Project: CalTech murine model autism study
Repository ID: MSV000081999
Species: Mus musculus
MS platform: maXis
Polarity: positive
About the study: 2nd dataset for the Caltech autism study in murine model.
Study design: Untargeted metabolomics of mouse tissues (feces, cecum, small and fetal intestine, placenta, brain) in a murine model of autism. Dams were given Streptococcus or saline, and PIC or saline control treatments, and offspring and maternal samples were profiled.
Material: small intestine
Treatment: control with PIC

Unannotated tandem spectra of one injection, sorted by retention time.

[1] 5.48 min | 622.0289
622.029	100
540.007	10
477.991	7
475.984	3
413.976	5
393.966	3
391.974	5
290.952	3
289.944	3
287.947	4
274.925	3
269.936	4
247.931	3
185.951	3

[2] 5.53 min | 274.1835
274.183	100
257.158	25
210.955	7
202.165	8
185.107	8
183.123	13
170.978	7
170.186	16
154.995	7
149.013	7
98.027	8
95.080	9
87.029	9
79.874	10

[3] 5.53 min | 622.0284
622.030	100
558.034	3
555.440	3
540.006	11
504.451	3
496.920	3
478.992	4
477.994	3
457.979	4
437.947	4
413.975	4
274.936	3
246.928	3
205.962	3

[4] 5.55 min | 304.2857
298.960	68
285.199	46
283.160	63
266.173	96
259.086	45
256.260	80
211.102	57
124.990	52
122.081	100
113.058	57
112.990	41
111.080	41
96.083	48
92.919	71

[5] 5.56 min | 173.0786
173.077	100
151.936	5
150.012	19
149.063	16
137.078	18
132.004	18
130.039	10
121.033	16
90.906	12
88.017	10

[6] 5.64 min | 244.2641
244.266	100
242.286	10
235.014	7
233.032	4
216.953	4
212.048	3
176.054	4
175.073	4
161.133	5
149.015	9
140.173	5

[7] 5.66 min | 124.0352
124.038	61
115.030	100
109.040	37

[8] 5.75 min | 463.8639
437.352	8
436.850	20
428.848	28
428.340	30
427.845	73
419.839	11
419.340	53
418.837	89
410.840	15
410.336	61
409.832	100
408.324	7
394.315	16
319.241	7

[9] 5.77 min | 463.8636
462.301	24
445.849	16
444.297	8
437.350	15
428.843	14
428.349	37
427.845	53
419.842	15
419.340	47
418.837	75
410.836	26
410.335	38
409.830	100
394.317	13

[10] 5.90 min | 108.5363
105.016	100
88.008	81
87.000	50

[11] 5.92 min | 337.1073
337.105	100
335.252	9
335.216	33
286.041	9
270.008	12
253.015	12
231.142	10
225.137	12
221.044	14
212.823	14
184.073	8
175.931	10
107.082	12
104.021	9

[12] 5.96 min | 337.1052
337.103	100
335.217	19
323.163	7
322.988	10
318.882	7
281.988	8
281.008	8
222.957	9
221.005	9
215.192	10
202.957	16
186.992	7
149.092	8
121.063	7

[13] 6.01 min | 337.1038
337.107	100
335.222	18
310.859	14
279.007	19
246.947	13
199.970	12
190.991	15
169.018	12
156.887	16
137.090	11
133.068	12
123.083	12
101.067	17
84.960	11

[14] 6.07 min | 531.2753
531.275	28
437.199	4
411.182	3
397.202	8
307.119	4
264.133	2
263.129	12
135.081	4
133.064	11
120.090	8
119.086	100
118.086	5
117.070	2

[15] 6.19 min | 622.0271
622.027	100
540.007	6
477.986	4
475.993	5
415.983	5
413.977	5
412.390	3
393.969	5
309.966	4
294.354	3
289.945	4
274.927	3
269.929	3
181.965	3

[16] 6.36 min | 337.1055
337.106	100
335.221	35
317.177	7
301.952	8
289.138	7
278.978	7
269.114	7
265.184	8
252.905	6
244.922	7
226.898	7
157.011	7
156.954	10
93.067	7

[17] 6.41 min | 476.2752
476.280	100
459.275	8
458.276	16
450.813	6
442.073	6
360.014	8
336.259	30
335.259	59
283.941	6
280.046	7
222.912	5
213.774	6
119.084	15
109.100	7

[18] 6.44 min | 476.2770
476.281	100
458.271	14
431.010	5
415.226	5
403.968	4
383.848	6
337.258	5
336.259	14
335.255	59
328.157	5
304.261	7
185.145	5
147.120	4
110.071	4

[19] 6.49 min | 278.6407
277.139	53
271.082	65
228.978	64
226.978	56
212.972	71
192.962	51
184.075	100
172.955	96
161.130	71
158.039	73
131.003	71
104.100	53
93.071	49
86.093	80

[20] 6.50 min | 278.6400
262.892	69
249.110	44
240.093	66
224.101	42
216.978	100
215.059	44
203.011	51
198.970	54
192.922	44
184.072	64
176.999	46
166.993	46
154.944	41
149.031	41

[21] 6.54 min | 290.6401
265.994	82
257.117	40
254.989	74
240.096	57
238.130	40
218.969	43
184.074	47
180.960	100
172.954	60
144.083	40
125.000	62
104.104	40
86.098	81
85.005	60

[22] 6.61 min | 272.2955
272.297	100
262.091	7
243.095	10
240.099	7
235.206	8
226.978	6
217.201	6
208.935	7
196.125	6
184.072	18
178.025	6
161.009	7
127.144	6
111.122	7

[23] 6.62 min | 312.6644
312.662	36
296.297	57
285.907	24
279.254	29
276.144	100
259.974	30
240.095	27
230.010	27
214.016	23
184.918	23
184.071	75
149.063	50
104.106	38
95.074	31

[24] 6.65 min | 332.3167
332.314	100
330.302	8
287.068	8
286.957	13
285.299	11
257.008	8
246.976	8
243.060	9
220.997	13
213.135	9
149.015	11
122.083	22
118.084	8
98.068	8

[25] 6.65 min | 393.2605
393.262	100
375.958	8
357.436	8
350.893	7
333.652	10
324.959	11
297.139	12
291.943	8
283.137	11
263.236	10
246.912	9
204.994	10
156.991	9
149.022	9

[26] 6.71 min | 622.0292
622.028	100
619.289	19
539.996	8
477.983	4
457.233	4
439.222	4
432.050	4
413.988	4
393.973	8
361.269	4
336.949	4
332.949	5
269.931	3
191.956	4

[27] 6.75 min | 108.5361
96.011	100
87.004	41
77.998	100

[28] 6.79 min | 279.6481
256.153	13
247.148	21
241.110	12
240.099	100
238.139	13
216.976	29
198.967	15
184.071	61
181.021	17
162.946	13
104.106	13
96.088	15
95.084	17
88.040	22

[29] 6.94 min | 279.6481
240.100	21
228.983	15
216.980	21
184.074	100
180.958	21
167.048	11
136.932	20
125.000	18
118.922	14
112.993	11
104.108	46
95.085	12
86.095	23
81.070	13

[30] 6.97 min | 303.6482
295.145	42
256.212	29
240.099	52
228.983	88
216.981	28
214.993	28
209.055	28
198.971	55
184.075	100
172.952	45
154.942	61
131.004	28
125.000	48
104.107	71

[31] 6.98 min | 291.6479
290.030	28
272.973	31
269.069	34
269.010	26
248.942	27
240.098	50
210.973	39
200.999	26
190.967	38
184.074	100
180.959	38
172.956	53
163.019	41
104.110	53

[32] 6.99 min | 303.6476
258.017	51
244.028	54
243.140	77
227.070	66
226.940	61
216.992	57
190.097	51
184.074	100
179.049	56
158.037	52
118.918	61
113.060	52
104.105	52
91.055	74

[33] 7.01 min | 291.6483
290.129	36
233.070	39
216.896	43
198.971	100
192.171	36
188.939	35
184.079	50
184.059	43
164.986	36
158.040	35
154.936	49
107.069	39
104.108	36
104.094	57

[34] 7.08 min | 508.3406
508.337	100
496.342	8
490.327	3
461.059	3
412.909	4
364.292	9
337.275	22
185.069	5
184.073	81
146.983	4
124.998	8
107.090	4
104.107	20
86.096	4

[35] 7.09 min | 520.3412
520.336	100
518.323	82
517.302	6
507.487	6
460.245	9
459.250	23
314.278	6
313.274	27
185.082	6
184.074	83
184.046	8
146.983	30
104.108	26
86.096	9

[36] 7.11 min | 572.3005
569.344	38
555.294	21
554.285	41
526.510	39
393.306	24
388.291	44
387.293	43
314.280	25
313.276	100
184.074	23
173.026	21
131.086	25
106.055	29
104.111	24

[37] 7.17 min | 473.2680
451.737	46
449.534	20
449.203	36
434.236	26
433.233	100
433.198	23
405.922	19
313.269	32
257.248	20
163.996	24
133.100	26
119.091	21
113.005	22
81.074	20

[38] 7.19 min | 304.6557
296.152	100
289.838	52
268.146	76
228.914	52
226.019	52
211.974	52
189.997	56
184.069	61
180.961	67
175.145	52
162.920	61
122.083	70
121.107	76
79.054	72

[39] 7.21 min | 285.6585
277.155	100
276.875	20
261.088	17
244.025	29
229.984	27
216.983	27
198.968	26
185.070	23
184.075	87
180.962	27
148.901	21
118.922	34
112.991	31
81.069	29

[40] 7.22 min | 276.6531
273.008	36
258.040	27
244.035	26
237.993	34
184.076	42
165.125	42
149.013	30
145.106	28
111.126	34
109.100	66
104.106	34
95.083	47
86.099	33
81.070	100

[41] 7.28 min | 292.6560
275.199	31
255.000	29
246.995	25
238.982	22
228.982	28
210.967	28
184.072	100
180.960	32
159.055	23
158.070	24
158.034	26
154.939	23
139.035	26
86.096	23

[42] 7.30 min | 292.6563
291.145	65
290.091	71
258.048	63
257.025	63
242.095	61
240.095	100
216.971	69
195.058	57
190.936	55
186.085	53
172.951	84
162.949	88
140.929	71
121.101	53

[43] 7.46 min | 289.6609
288.114	20
281.153	22
280.135	25
256.010	31
241.103	24
240.100	100
237.988	23
205.774	32
184.074	52
181.027	22
158.043	25
156.015	22
104.105	22
95.083	39

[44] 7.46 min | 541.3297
541.330	100
505.348	5
504.342	8
504.277	4
486.271	12
485.265	74
475.214	7
339.291	13
339.220	5
184.075	17
162.946	5
146.982	12
104.106	79
86.097	10

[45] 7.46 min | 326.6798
326.677	43
303.319	10
296.056	10
293.276	10
291.172	13
290.160	100
280.792	10
280.299	11
240.101	11
228.983	11
184.074	30
172.957	10
120.938	15
104.107	20

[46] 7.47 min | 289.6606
288.142	33
281.152	31
279.136	17
270.957	21
261.131	21
256.003	17
254.970	24
241.106	22
240.100	100
196.928	18
184.074	59
170.034	16
86.098	25
84.915	25

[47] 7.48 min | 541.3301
541.330	100
511.790	3
504.347	9
504.280	3
486.267	15
485.263	67
475.215	4
340.290	2
339.288	13
216.980	4
184.072	5
146.983	5
104.107	48
86.096	7

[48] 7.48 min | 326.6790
326.680	24
320.190	11
301.911	12
298.834	11
290.163	100
290.114	11
289.962	11
289.158	13
289.023	11
280.849	11
184.070	18
163.115	11
149.012	11
104.112	12

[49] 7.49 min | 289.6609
270.970	17
257.011	31
256.004	22
241.112	22
240.100	100
184.071	50
163.011	19
130.908	21
124.998	25
112.991	22
104.106	36
93.073	23
93.032	20
83.085	25

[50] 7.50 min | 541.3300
541.330	100
539.323	8
522.358	5
504.339	11
486.262	12
485.263	65
475.217	5
339.286	12
339.219	4
240.098	5
184.076	7
146.983	14
104.107	57
86.095	17

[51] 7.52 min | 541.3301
541.331	35
539.321	100
538.821	10
507.505	22
486.267	14
485.266	90
395.478	12
337.210	9
242.283	13
184.075	14
149.014	10
136.928	11
104.107	50
86.094	14

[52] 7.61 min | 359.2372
359.237	100
357.227	12
342.212	14
335.221	9
258.214	10
256.209	46
247.237	13
210.217	12
198.218	12
177.028	11
146.027	11
131.054	11
130.048	13
87.027	9

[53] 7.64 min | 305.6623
272.187	72
254.993	86
254.246	89
221.159	67
184.079	78
172.961	94
166.072	100
157.927	97
154.947	69
137.970	81
136.999	75
135.921	67
131.034	89
83.088	89

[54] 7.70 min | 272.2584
272.257	100
255.258	7
254.250	20
244.258	8
242.103	7
241.134	9
235.214	8
202.957	9
186.131	7
150.134	7
137.131	7
128.935	7
123.079	11
85.103	8

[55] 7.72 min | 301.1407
301.145	100
282.239	12
254.868	7
254.190	9
243.306	10
243.025	8
241.210	8
209.266	7
184.065	8
171.006	13
168.033	9
155.082	7
133.102	10
86.059	7

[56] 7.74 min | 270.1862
270.184	100
244.265	18
243.197	39
242.191	93
241.991	10
215.133	11
214.158	17
202.939	9
200.143	26
199.136	20
184.112	31
172.107	12
144.083	20
102.974	9

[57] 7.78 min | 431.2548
431.252	100
429.288	33
415.343	8
408.467	7
397.243	17
396.273	14
395.276	63
355.001	8
308.871	7
277.158	7
252.193	7
184.073	13
169.025	15
112.999	13

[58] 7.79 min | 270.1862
270.187	100
254.254	14
244.268	28
243.196	23
242.772	10
242.192	60
217.976	11
215.163	14
214.162	16
200.146	19
198.136	10
194.967	12
184.121	11
172.107	13

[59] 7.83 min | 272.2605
272.259	100
255.246	6
254.250	15
253.147	7
250.938	7
249.975	7
245.265	6
244.264	52
226.259	20
218.958	10
199.089	7
175.029	9
136.084	8
95.081	13

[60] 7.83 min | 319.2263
319.228	100
294.993	5
287.094	7
266.149	5
256.029	5
248.008	11
228.978	6
228.905	5
206.964	5
202.908	6
191.056	5
189.163	6
128.996	6
98.984	6

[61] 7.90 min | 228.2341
228.235	100
209.187	4
204.030	6
200.974	6
195.096	5
187.063	5
186.964	5
167.974	4
165.971	10
153.995	6
151.152	5
133.973	11
124.951	5
74.936	7

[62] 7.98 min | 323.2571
307.335	25
301.148	24
299.672	30
291.172	19
285.921	22
283.262	28
282.844	17
282.804	18
240.100	100
184.074	58
178.053	35
172.953	20
154.942	17
136.931	27

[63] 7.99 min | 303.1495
292.151	42
291.170	21
282.173	41
281.732	30
241.103	27
240.104	49
190.963	50
184.074	41
172.952	57
154.942	71
136.932	56
107.069	21
88.040	100
85.100	25

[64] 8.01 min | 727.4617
727.464	100
725.526	5
724.524	4
641.347	5
532.690	2
530.715	2
519.263	2
482.313	2
463.251	2
432.781	2
288.238	2
281.005	2
184.074	21
114.974	2

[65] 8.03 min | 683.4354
683.434	100
680.492	4
598.318	2
597.320	4
495.240	2
435.218	3
419.233	3
414.441	2
347.167	2
287.134	2
183.111	1
177.114	1
171.068	2
151.080	1

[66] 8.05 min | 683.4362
683.433	100
680.505	2
639.366	2
597.335	3
495.243	2
482.312	2
311.810	1
247.212	2
230.113	1
200.105	2
186.085	1
184.076	3
170.090	2
134.089	1

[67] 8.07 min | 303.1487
292.145	40
288.160	41
283.138	19
279.149	51
270.147	51
228.982	86
210.965	26
192.957	16
190.962	37
172.953	29
154.943	49
136.932	100
118.920	35
88.039	44

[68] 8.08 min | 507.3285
507.331	100
505.306	6
504.306	12
462.268	2
461.260	8
443.244	1
422.282	1
422.232	2
421.221	1
367.318	5
341.304	2
341.140	1
195.008	2
155.069	3

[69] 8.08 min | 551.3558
551.354	100
549.298	9
549.204	2
548.408	3
548.297	19
526.991	1
465.243	3
462.271	4
461.264	10
425.213	1
341.302	6
208.002	2
186.085	2
120.963	1

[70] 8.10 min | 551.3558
551.356	100
549.400	2
549.301	8
549.230	2
548.300	12
526.993	3
462.268	3
461.258	6
443.254	3
341.306	4
249.215	2
208.000	4
195.008	3
156.073	2

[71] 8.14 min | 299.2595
299.261	100
291.066	23
279.146	23
240.959	21
215.070	26
199.981	21
184.073	59
162.949	38
136.929	19
109.102	29
97.102	20
95.082	21
95.052	20
83.084	21

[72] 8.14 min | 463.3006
463.304	100
460.803	3
455.821	3
445.263	7
430.801	3
337.276	31
327.691	3
201.050	4
184.062	3
184.019	3
183.043	15
155.011	6
127.023	3
106.977	3

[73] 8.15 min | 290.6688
282.161	57
272.172	91
255.996	57
240.098	100
237.994	63
230.957	63
228.064	51
216.979	89
213.013	80
207.127	63
190.957	57
180.962	51
169.044	57
125.000	54

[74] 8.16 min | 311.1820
307.670	100
299.673	75
290.148	34
274.032	31
259.018	28
258.008	31
256.028	32
256.003	66
241.100	30
240.099	29
237.989	30
214.943	52
95.083	43
85.100	37

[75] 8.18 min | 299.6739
299.673	100
291.171	36
290.363	18
260.059	14
257.251	22
240.104	14
237.082	11
229.971	10
228.976	25
190.960	12
184.073	23
165.975	12
156.091	12
141.158	10

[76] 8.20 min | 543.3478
543.341	77
510.000	17
507.501	35
506.360	21
498.488	26
488.293	33
487.277	100
477.227	27
395.485	19
341.318	17
146.982	16
104.107	52
89.061	21
86.098	18

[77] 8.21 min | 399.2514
399.250	100
397.213	4
373.205	4
339.132	4
271.152	3
260.199	3
246.092	3
223.208	4
219.069	3
209.070	3
184.981	3
182.973	4
149.010	3
135.114	3

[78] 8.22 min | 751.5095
613.564	5
401.257	6
400.255	33
399.251	100
399.185	8
399.138	7
396.709	8
385.261	5
381.752	7
376.257	15
375.249	50
361.272	9
339.039	5
184.073	13

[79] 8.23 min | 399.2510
399.251	100
397.328	5
397.207	7
372.243	11
353.206	4
341.987	4
169.035	5
165.087	4
155.992	4
147.084	4
129.092	8
119.085	7
101.073	5
93.069	5

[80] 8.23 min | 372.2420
372.244	100
353.274	15
336.190	7
335.251	4
335.187	18
317.171	11
261.221	8
244.216	4
243.209	4
217.126	4
196.114	6
149.011	13
131.001	15
93.069	6

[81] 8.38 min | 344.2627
344.266	100
327.247	23
321.200	9
321.003	12
302.011	14
300.188	13
299.260	18
298.260	28
241.279	9
240.274	10
215.942	12
186.994	15
174.973	13
133.102	9

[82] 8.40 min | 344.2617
344.258	100
342.183	8
335.659	11
329.255	10
318.086	10
314.065	8
299.914	8
298.260	9
240.265	15
184.068	14
169.112	9
163.076	12
101.042	8
95.080	9

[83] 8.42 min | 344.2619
344.263	100
342.377	10
342.274	12
309.241	10
298.259	10
286.885	11
283.262	15
245.014	10
244.883	11
240.271	30
215.954	12
181.155	10
149.967	10
149.012	9

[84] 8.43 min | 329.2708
329.272	45
327.375	16
312.264	13
311.258	100
255.222	13
238.224	32
237.225	93
219.208	30
149.134	13
139.153	14
123.116	31
121.101	35
109.100	21
81.074	26

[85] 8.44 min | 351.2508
351.251	100
349.241	3
349.182	14
348.740	5
343.286	7
341.697	3
335.216	3
331.176	3
326.267	3
312.182	5
264.266	8
185.078	4
184.075	18
149.010	3

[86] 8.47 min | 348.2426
348.244	100
329.276	4
329.200	15
312.257	4
311.256	5
311.191	15
293.179	8
237.221	8
230.144	5
223.049	8
219.215	5
149.012	5
135.111	4
131.001	3

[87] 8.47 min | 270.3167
270.318	100
234.995	4
230.248	4
224.036	4
144.006	5

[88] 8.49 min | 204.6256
202.125	14
193.117	100
171.013	7
167.021	23
151.025	6
150.016	8
149.011	38
135.118	6
131.001	23
125.111	6
121.102	13
118.996	5
83.096	8
81.071	6

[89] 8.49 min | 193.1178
193.119	100
169.948	11
167.026	12
167.007	26
151.106	15
150.931	17
149.010	40
135.044	60
118.957	14
107.081	15
99.080	14

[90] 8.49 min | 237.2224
237.221	100
219.207	16
203.041	14
201.057	9
166.985	10
163.146	18
142.959	8
135.118	9
111.084	13
106.033	8
97.101	8
95.079	7
85.061	10
84.083	10

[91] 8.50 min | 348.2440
348.241	100
346.276	12
346.248	14
341.682	7
329.197	15
322.760	8
311.192	50
295.199	7
237.220	29
223.051	7
219.202	7
180.999	9
149.011	11
81.071	18
